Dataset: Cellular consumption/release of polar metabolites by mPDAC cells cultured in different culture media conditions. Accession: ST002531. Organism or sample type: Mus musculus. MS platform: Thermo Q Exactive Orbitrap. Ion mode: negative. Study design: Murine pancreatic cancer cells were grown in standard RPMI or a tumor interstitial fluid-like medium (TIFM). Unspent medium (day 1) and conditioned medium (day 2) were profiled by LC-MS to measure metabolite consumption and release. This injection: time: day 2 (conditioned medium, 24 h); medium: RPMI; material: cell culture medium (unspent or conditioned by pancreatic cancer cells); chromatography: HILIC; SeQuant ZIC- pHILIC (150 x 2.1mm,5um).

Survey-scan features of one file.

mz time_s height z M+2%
89.029 375 4.8e5 - -
92.035 377 4.4e7 - -
89.022 377 7.1e5 - -
94.981 382 6.3e6 - -
146.967 382 2.1e6 - -
89.025 383 5.0e7 - -
123.990 383 6.6e5 - -
94.981 384 6.5e6 - -
313.933 384 3.7e5 - -
235.955 386 2.5e6 - -
84.010 386 1.0e6 - -
84.010 389 1.3e6 - -
130.088 395 2.1e7 1 -
128.036 396 9.4e5 - -
96.970 396 4.7e5 - -
94.981 398 6.6e6 - -
95.981 399 2.9e5 - -
271.064 402 7.7e5 1 -
94.981 404 6.7e6 - -
172.959 404 9.1e5 - -
128.036 407 2.2e7 - -
148.045 407 2.4e6 - -
104.000 409 1.4e6 - -
100.986 409 3.9e5 - -
84.010 412 1.6e6 - -
128.031 412 2.5e5 - -
94.981 413 6.6e6 - -
148.045 413 3.5e6 1 4
128.036 414 4.2e7 - -
203.084 414 5.8e5 1 -
104.000 417 1.5e6 - -
89.025 418 2.1e6 - -
133.053 424 1.6e7 - -
128.023 425 3.5e5 - -
128.031 427 8.3e5 - -
104.000 430 1.2e6 - -
155.011 430 3.1e5 - -
128.036 431 1.0e8 1 1
257.080 431 1.7e6 1 -
262.097 431 6.7e5 1 -
